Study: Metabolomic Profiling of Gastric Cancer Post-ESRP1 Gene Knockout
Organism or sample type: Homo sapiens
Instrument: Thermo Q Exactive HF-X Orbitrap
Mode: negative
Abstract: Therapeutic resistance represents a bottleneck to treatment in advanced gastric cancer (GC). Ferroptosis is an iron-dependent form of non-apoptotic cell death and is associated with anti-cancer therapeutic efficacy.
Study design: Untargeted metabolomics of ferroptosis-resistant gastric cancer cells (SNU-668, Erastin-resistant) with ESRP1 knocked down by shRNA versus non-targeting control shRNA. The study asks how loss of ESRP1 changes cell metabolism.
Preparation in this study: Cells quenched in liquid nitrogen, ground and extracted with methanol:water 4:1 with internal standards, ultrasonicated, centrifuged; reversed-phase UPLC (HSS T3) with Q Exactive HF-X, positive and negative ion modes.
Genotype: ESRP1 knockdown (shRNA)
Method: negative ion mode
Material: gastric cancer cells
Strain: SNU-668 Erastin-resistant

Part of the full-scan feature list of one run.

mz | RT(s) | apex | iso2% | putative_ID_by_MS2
135.0303 | 51 | 7.0e7 | - | C5H3N4O-
90.0269 | 51 | 5.6e6 | - |
94.9240 | 52 | 8.1e6 | - |
171.0071 | 52 | 6.3e6 | 42 | C5H4ClN4O-
135.0302 | 53 | 9.1e7 | - | C5H3N4O-
128.0343 | 53 | 1.8e7 | 1 | C5H6NO3-
91.0026 | 53 | 3.7e7 | - |
151.0253 | 56 | 5.6e7 | - |
94.9240 | 56 | 8.4e6 | - |
112.9846 | 56 | 4.6e6 | - |
102.9557 | 57 | 4.2e6 | - |
94.9240 | 57 | 8.4e6 | - |
115.0026 | 57 | 4.4e6 | - |
130.0863 | 58 | 4.4e6 | - |
151.0252 | 59 | 8.5e7 | 1 |
279.0389 | 61 | 6.0e7 | 33 |
243.0620 | 61 | 1.9e7 | 1 |
117.0183 | 61 | 1.9e7 | 1 |
96.9685 | 62 | 5.3e7 | - |
320.0620 | 63 | 9.8e6 | 3 | C11H14NO10-
180.0659 | 64 | 8.9e6 | - | C9H10NO3-
96.9685 | 64 | 5.4e7 | - |
91.0026 | 64 | 3.7e7 | - |
134.8937 | 64 | 4.8e6 | - |
132.9453 | 64 | 4.7e6 | - |
80.9738 | 64 | 4.2e6 | - |
130.0863 | 65 | 6.2e6 | - |
154.9274 | 65 | 8.8e6 | - |
89.0233 | 66 | 6.4e7 | - |
130.0500 | 66 | 5.4e6 | - |
162.8382 | 66 | 5.0e6 | 34 |
80.9738 | 66 | 3.9e6 | - |
160.8411 | 67 | 4.9e6 | - |
130.0864 | 67 | 6.7e6 | - |
92.9269 | 68 | 1.3e7 | - |
94.9240 | 68 | 8.6e6 | - |
91.0026 | 70 | 3.3e7 | - |
130.0864 | 71 | 7.9e6 | - |
112.9846 | 74 | 6.7e6 | - |
102.9557 | 75 | 5.0e6 | - |
96.9685 | 75 | 3.2e7 | - |
130.0864 | 76 | 4.6e6 | - |
91.0026 | 76 | 3.6e7 | - |
94.9240 | 76 | 7.9e6 | - |
96.9685 | 77 | 3.5e7 | - |
91.0025 | 77 | 3.5e7 | - |
96.9685 | 78 | 3.6e7 | - |
91.0026 | 78 | 3.6e7 | - |
96.9685 | 80 | 3.9e7 | - |
267.0734 | 81 | 2.2e8 | 1 |
303.0500 | 81 | 2.7e7 | 33 |
346.0554 | 81 | 1.4e7 | 2 | C10H13N5O7P-
362.0504 | 81 | 1.1e7 | - |
325.0318 | 81 | 9.3e6 | 33 | C10H11ClN4NaO5-
365.0499 | 81 | 7.3e6 | - |
96.9591 | 81 | 5.8e6 | - |
298.0694 | 81 | 4.8e6 | - |
89.0233 | 83 | 4.8e7 | - |
91.0026 | 83 | 3.7e7 | - |
160.8411 | 84 | 4.5e6 | - |
89.0233 | 84 | 4.8e7 | - |
94.9240 | 84 | 6.6e6 | - |
91.0025 | 85 | 3.5e7 | - |
92.9269 | 86 | 9.9e6 | - |
89.0234 | 86 | 4.8e7 | - |
94.9240 | 88 | 6.9e6 | - |
102.9557 | 88 | 4.6e6 | - |
89.0233 | 88 | 5.0e7 | - |
91.0025 | 88 | 3.4e7 | - |
89.0234 | 89 | 4.8e7 | - |
96.9591 | 89 | 5.9e6 | - |
91.0026 | 91 | 3.5e7 | - |
89.0233 | 92 | 5.2e7 | - |
94.9240 | 92 | 5.4e6 | - |
91.0026 | 93 | 3.6e7 | - |
89.0234 | 94 | 5.6e7 | - |
96.9685 | 95 | 2.6e7 | - |
96.9590 | 95 | 6.5e6 | - |
283.0683 | 95 | 7.5e6 | - |
94.9240 | 95 | 5.0e6 | - |
146.9821 | 95 | 4.0e6 | - |
162.8382 | 96 | 4.4e6 | - |
96.9685 | 97 | 2.4e7 | - |
89.0233 | 97 | 5.7e7 | - |
94.9240 | 98 | 4.8e6 | - |
96.9685 | 100 | 2.2e7 | - |
169.1023 | 100 | 1.3e7 | 1 |
96.9685 | 101 | 2.1e7 | - |
96.9590 | 101 | 6.4e6 | - |
91.0025 | 105 | 3.8e7 | - |
92.9269 | 105 | 6.7e6 | - |
94.9240 | 105 | 4.4e6 | - |
164.0710 | 105 | 2.8e7 | - |
232.0588 | 105 | 3.8e6 | - |
94.9240 | 106 | 4.3e6 | - |
102.9557 | 106 | 4.0e6 | - |
112.9846 | 107 | 6.5e6 | - |
89.0233 | 107 | 4.2e7 | - |
91.0026 | 107 | 3.7e7 | - |
94.9240 | 108 | 4.0e6 | - |
91.0025 | 112 | 3.6e7 | - |
96.9685 | 112 | 2.1e7 | - |
89.0233 | 112 | 4.2e7 | - |
91.0026 | 113 | 3.7e7 | - |
162.8382 | 113 | 6.1e6 | - |
89.0233 | 115 | 4.5e7 | - |
96.9685 | 116 | 2.3e7 | - |
89.0234 | 116 | 4.5e7 | - |
91.0025 | 117 | 3.7e7 | - |
96.9685 | 118 | 2.4e7 | - |
89.0233 | 118 | 4.6e7 | - |
91.0025 | 118 | 3.6e7 | - |
96.9590 | 120 | 7.2e6 | - |
91.0025 | 120 | 3.9e7 | - |
96.9685 | 120 | 2.3e7 | - |
78.9579 | 121 | 4.6e6 | - |
91.0026 | 122 | 3.8e7 | - |
89.0233 | 124 | 5.0e7 | - |
91.0025 | 125 | 3.7e7 | - |
195.8103 | 125 | 1.5e7 | - |
89.0233 | 127 | 5.0e7 | - |
91.0025 | 128 | 3.7e7 | - |
197.8074 | 128 | 1.9e7 | - |
199.8044 | 128 | 9.2e6 | - |
91.0025 | 129 | 3.7e7 | - |
91.0026 | 131 | 3.8e7 | - |
89.0234 | 134 | 4.3e7 | - |
91.0026 | 136 | 3.8e7 | - |
91.0026 | 140 | 3.6e7 | - |
89.0233 | 142 | 4.0e7 | - |
91.0026 | 142 | 3.7e7 | - |
91.0026 | 146 | 3.8e7 | - |
89.0233 | 148 | 3.9e7 | - |
91.0026 | 149 | 3.5e7 | - |
96.9590 | 152 | 4.8e6 | - |
89.0233 | 152 | 3.7e7 | - |
91.0026 | 152 | 3.7e7 | - |
91.0026 | 154 | 3.7e7 | - |
89.0233 | 157 | 3.5e7 | - |
91.0026 | 158 | 3.7e7 | - |
89.0233 | 158 | 3.3e7 | - |
89.0233 | 159 | 3.4e7 | - |
91.0026 | 161 | 3.8e7 | - |
89.0233 | 163 | 3.4e7 | - |
162.8382 | 163 | 4.1e6 | - |
91.0026 | 166 | 3.9e7 | - |
96.9590 | 166 | 4.6e6 | - |
89.0233 | 168 | 3.1e7 | - |
89.0233 | 169 | 3.1e7 | - |
91.0026 | 169 | 4.0e7 | - |
218.1030 | 170 | 1.0e7 | 2 | pantothenic acid, C9H17NO5 [M-H]-
245.1141 | 170 | 6.1e6 | - | C10H17N2O5-
89.0233 | 174 | 3.0e7 | - |
91.0026 | 177 | 3.9e7 | - |
89.0233 | 179 | 3.0e7 | - |
89.0233 | 182 | 3.0e7 | - |
89.0233 | 183 | 3.0e7 | - |
205.8392 | 184 | 4.2e6 | - |
207.8362 | 184 | 3.9e6 | - |
89.0233 | 184 | 3.0e7 | - |
91.0026 | 186 | 4.2e7 | - |
112.9846 | 186 | 3.9e6 | - |
148.9489 | 186 | 5.7e6 | - |
89.0233 | 188 | 3.0e7 | - |
148.9489 | 189 | 5.7e6 | 2 |
158.9778 | 189 | 1.0e7 | - |
89.0233 | 189 | 3.0e7 | - |
203.0821 | 193 | 2.5e7 | 1 |
89.0233 | 195 | 3.0e7 | - |
116.9275 | 195 | 5.2e6 | - |
91.0026 | 196 | 4.0e7 | - |
198.0321 | 196 | 1.8e8 | 33 | C9H9ClNO2-
181.0054 | 196 | 5.5e6 | 37 |
190.0537 | 197 | 3.8e7 | 5 |
266.0200 | 197 | 4.9e6 | 33 |
312.0129 | 198 | 3.9e6 | - |
279.0984 | 199 | 4.6e6 | - | Asp-Phe, C13H16N2O5 [M-H]-
91.0025 | 200 | 4.1e7 | - |
91.0026 | 202 | 4.2e7 | - |
91.0026 | 203 | 4.0e7 | - |
89.0233 | 204 | 2.5e7 | - |
91.0026 | 204 | 4.3e7 | - |
158.9777 | 204 | 9.0e6 | - |
91.0026 | 206 | 4.0e7 | - |
91.0026 | 208 | 4.0e7 | - |
89.0233 | 208 | 2.3e7 | - |
89.0233 | 209 | 2.2e7 | - |
89.0233 | 210 | 2.2e7 | - |
162.8383 | 210 | 1.0e7 | - |
91.0026 | 210 | 4.2e7 | - |
89.0234 | 212 | 2.3e7 | - |
91.0026 | 213 | 4.4e7 | - |
91.0026 | 216 | 4.2e7 | - |
91.0026 | 217 | 4.4e7 | - |
89.0234 | 217 | 2.1e7 | - |
91.0026 | 220 | 4.3e7 | - |
91.0026 | 221 | 4.1e7 | - |
89.0233 | 223 | 2.0e7 | - |
89.0233 | 225 | 2.0e7 | - |
138.9200 | 225 | 6.4e6 | - |
91.0026 | 227 | 4.5e7 | - |
89.0233 | 229 | 2.0e7 | - |
112.9846 | 230 | 4.0e6 | - |
91.0026 | 231 | 4.3e7 | - |
89.0233 | 234 | 2.0e7 | - |
91.0026 | 235 | 4.3e7 | - |
89.0234 | 237 | 1.9e7 | - |
192.0660 | 239 | 1.1e7 | - |
91.0025 | 241 | 4.5e7 | - |
91.0026 | 244 | 4.8e7 | - |
374.2212 | 247 | 2.1e7 | 31 |
384.2500 | 247 | 6.8e6 | 3 |
89.0233 | 248 | 2.0e7 | - |
91.0026 | 256 | 4.7e7 | - |
91.0026 | 259 | 4.6e7 | - |
92.9269 | 261 | 4.2e6 | - |
158.9777 | 261 | 1.5e7 | - |
91.0025 | 262 | 4.5e7 | - |
92.9269 | 266 | 4.3e6 | - |
91.0026 | 268 | 4.6e7 | - |
92.9269 | 268 | 4.3e6 | - |
112.9846 | 270 | 3.8e6 | - |
128.8911 | 271 | 5.2e6 | - |
91.0026 | 272 | 4.7e7 | - |
92.9269 | 274 | 4.6e6 | - |
128.8911 | 274 | 5.3e6 | - |
91.0026 | 275 | 4.6e7 | - |
138.9200 | 276 | 1.3e7 | - |
92.9269 | 276 | 4.6e6 | - |
128.8912 | 278 | 5.5e6 | - |
497.3338 | 278 | 5.7e6 | 6 |
487.3050 | 278 | 1.9e7 | 30 |
128.8912 | 278 | 5.4e6 | - |
91.0026 | 279 | 4.8e7 | - |
91.0025 | 282 | 4.8e7 | - |
91.0026 | 283 | 4.6e7 | - |
92.9269 | 284 | 4.7e6 | - |
91.0026 | 285 | 4.5e7 | - |
128.8911 | 286 | 5.9e6 | - |
207.8362 | 286 | 8.2e6 | - |
128.8911 | 287 | 5.9e6 | - |
91.0025 | 288 | 4.6e7 | - |
128.8911 | 288 | 6.1e6 | - |
92.9269 | 289 | 4.8e6 | - |
128.8912 | 291 | 6.5e6 | - |
92.9269 | 291 | 4.9e6 | - |
202.1079 | 292 | 5.0e6 | - |
92.9269 | 293 | 4.8e6 | - |
91.0026 | 293 | 4.7e7 | - |
80.9738 | 295 | 4.1e6 | - |
92.9271 | 297 | 4.9e6 | - |
205.8391 | 298 | 8.8e6 | - |
128.8912 | 299 | 7.2e6 | - |
92.9270 | 300 | 4.8e6 | - |
80.9738 | 300 | 4.4e6 | - |
91.0026 | 301 | 5.0e7 | - |
128.8912 | 301 | 7.4e6 | - |
158.9777 | 301 | 1.6e7 | - |
92.9269 | 301 | 5.2e6 | - |
80.9738 | 302 | 3.9e6 | - |
94.9240 | 302 | 3.9e6 | - |
91.0026 | 305 | 4.9e7 | - |
80.9738 | 305 | 4.5e6 | - |
128.8912 | 306 | 7.9e6 | - |
155.9103 | 307 | 1.0e7 | - |
128.8911 | 309 | 8.3e6 | - |
91.0026 | 309 | 4.9e7 | - |
80.9738 | 309 | 4.2e6 | - |
94.9240 | 311 | 4.2e6 | - |
158.9777 | 311 | 1.6e7 | - |
80.9738 | 312 | 4.4e6 | - |
80.9738 | 313 | 4.4e6 | - |
80.9738 | 316 | 4.3e6 | - |
94.9240 | 317 | 4.1e6 | - |
110.9250 | 318 | 3.9e6 | - |
91.0026 | 319 | 4.5e7 | - |
92.9269 | 320 | 6.3e6 | - |
94.9240 | 320 | 4.4e6 | - |
92.9271 | 322 | 5.5e6 | - |
155.9102 | 323 | 1.4e7 | - |
80.9738 | 324 | 5.1e6 | - |
94.9240 | 324 | 4.5e6 | - |
353.0485 | 325 | 7.6e6 | 5 |
110.9250 | 326 | 3.9e6 | - |
94.9240 | 329 | 4.4e6 | - |
94.9240 | 331 | 4.4e6 | - |
91.0026 | 332 | 5.0e7 | - |
110.9250 | 332 | 4.3e6 | - |
158.9777 | 333 | 1.8e7 | - |
91.0026 | 334 | 4.8e7 | - |
209.9485 | 334 | 2.1e7 | - |
92.9269 | 334 | 6.8e6 | - |
94.9240 | 335 | 4.6e6 | - |
242.8722 | 337 | 6.6e6 | - |
244.8694 | 337 | 8.4e6 | - |
281.9172 | 337 | 4.7e6 | - |
110.9250 | 338 | 4.9e6 | - |
246.8666 | 338 | 3.9e6 | - |
279.9201 | 339 | 8.2e6 | - |
80.9738 | 340 | 5.3e6 | - |
91.0026 | 340 | 5.1e7 | - |
158.9777 | 340 | 2.0e7 | - |
252.9011 | 341 | 1.3e7 | 87 |
150.9460 | 341 | 1.0e7 | - |
264.9272 | 341 | 4.4e6 | 18 |
110.9250 | 342 | 4.7e6 | - |
148.9489 | 342 | 2.4e7 | - |
158.9777 | 342 | 2.0e7 | 15 |
262.9300 | 342 | 7.5e6 | - |
187.0969 | 342 | 4.2e6 | - |
272.9589 | 342 | 3.9e6 | 26 |
165.9391 | 343 | 7.7e6 | - |
94.9240 | 343 | 4.1e6 | - |
91.0026 | 344 | 4.9e7 | - |
92.9269 | 344 | 5.6e6 | - |
160.8412 | 346 | 6.2e7 | - |
80.9738 | 347 | 6.8e6 | - |
91.0026 | 347 | 5.0e7 | - |
599.2672 | 347 | 8.2e6 | - |
162.8383 | 348 | 7.6e7 | - |
110.9250 | 348 | 4.5e6 | - |
162.8383 | 349 | 8.4e7 | - |
91.0026 | 349 | 5.3e7 | - |
138.9200 | 349 | 2.6e7 | - |
142.9143 | 349 | 5.2e6 | - |
94.9240 | 350 | 7.1e6 | - |
160.8412 | 351 | 9.2e7 | - |
162.8383 | 351 | 9.0e7 | - |
164.8353 | 351 | 3.0e7 | - |
140.9171 | 351 | 2.1e7 | - |
130.8882 | 351 | 1.4e7 | 42 |
128.8911 | 351 | 1.3e7 | - |
165.9782 | 351 | 6.8e6 | 10 |
158.8459 | 351 | 6.3e6 | - |
112.9846 | 351 | 4.3e6 | - |
110.9250 | 351 | 4.3e6 | - |
269.8914 | 351 | 4.1e6 | - |
91.0026 | 353 | 4.7e7 | - |
155.9103 | 353 | 2.3e7 | - |
157.9074 | 353 | 1.8e7 | - |
192.9582 | 353 | 4.3e6 | - |
159.9046 | 353 | 4.7e6 | - |
119.9459 | 353 | 4.0e6 | - |
94.9240 | 354 | 9.7e6 | - |
128.8911 | 354 | 1.2e7 | 1 |
80.9738 | 354 | 9.9e6 | - |
182.9294 | 355 | 5.7e7 | - |
184.9266 | 355 | 2.6e7 | - |
94.9240 | 356 | 1.2e7 | - |
119.9459 | 356 | 4.9e6 | - |
685.1998 | 356 | 1.0e7 | 14 |
82.9708 | 356 | 5.5e6 | - |
183.9302 | 356 | 7.7e6 | - |
102.9557 | 356 | 4.3e6 | - |
221.0815 | 358 | 1.7e8 | 1 |
279.0404 | 358 | 7.3e6 | 31 |
381.9231 | 358 | 5.1e6 | 99 |
315.0046 | 358 | 4.7e6 | 79 |
128.8911 | 358 | 8.7e6 | - |
91.0026 | 359 | 4.6e7 | - |
94.9240 | 359 | 1.5e7 | - |
421.1418 | 359 | 7.7e6 | 24 |
303.1447 | 360 | 1.0e7 | - | C14H23O7-
209.9485 | 361 | 1.8e8 | 14 |
449.1730 | 362 | 5.9e6 | 33 |
108.9009 | 362 | 3.9e6 | - |
164.8353 | 364 | 2.4e7 | - |
112.9846 | 364 | 4.5e6 | - |
89.0233 | 364 | 1.5e7 | - |
187.8603 | 364 | 7.8e6 | 68 |
353.1788 | 364 | 5.4e6 | - |
411.3049 | 365 | 3.4e7 | 4 |
447.2814 | 365 | 3.1e7 | 32 |
469.2632 | 365 | 5.4e6 | 29 |
91.0026 | 365 | 4.0e7 | - |
80.9739 | 365 | 1.4e7 | - |
82.9708 | 366 | 7.6e6 | - |
158.9746 | 366 | 4.8e6 | - |
92.9269 | 367 | 2.6e7 | - |
94.9240 | 367 | 1.8e7 | - |
108.9009 | 368 | 3.9e6 | - |
172.8417 | 369 | 5.2e6 | - |
205.8391 | 369 | 1.3e7 | - |
112.9845 | 369 | 4.6e6 | - |
209.8333 | 369 | 4.0e6 | - |
265.1478 | 369 | 6.1e6 | - |
91.0026 | 370 | 4.1e7 | - |
82.9708 | 370 | 9.1e6 | - |
197.8074 | 371 | 1.3e8 | - |
195.8103 | 371 | 1.0e8 | - |
199.8044 | 371 | 6.3e7 | 22 |
193.8149 | 371 | 7.2e6 | - |
297.1527 | 371 | 7.1e6 | 6 | C16H25O3S-
174.8388 | 371 | 5.0e6 | - |
524.2772 | 371 | 6.7e6 | - | LPE 22:6, C27H44NO7P [M-H]-
794.5466 | 371 | 4.1e6 | - |
100.9325 | 372 | 4.3e6 | - |
500.2775 | 373 | 1.0e7 | 6 |
450.2620 | 373 | 6.4e6 | - | LPE 16:1, C21H42NO7P [M-H]-
94.9240 | 373 | 1.7e7 | - |
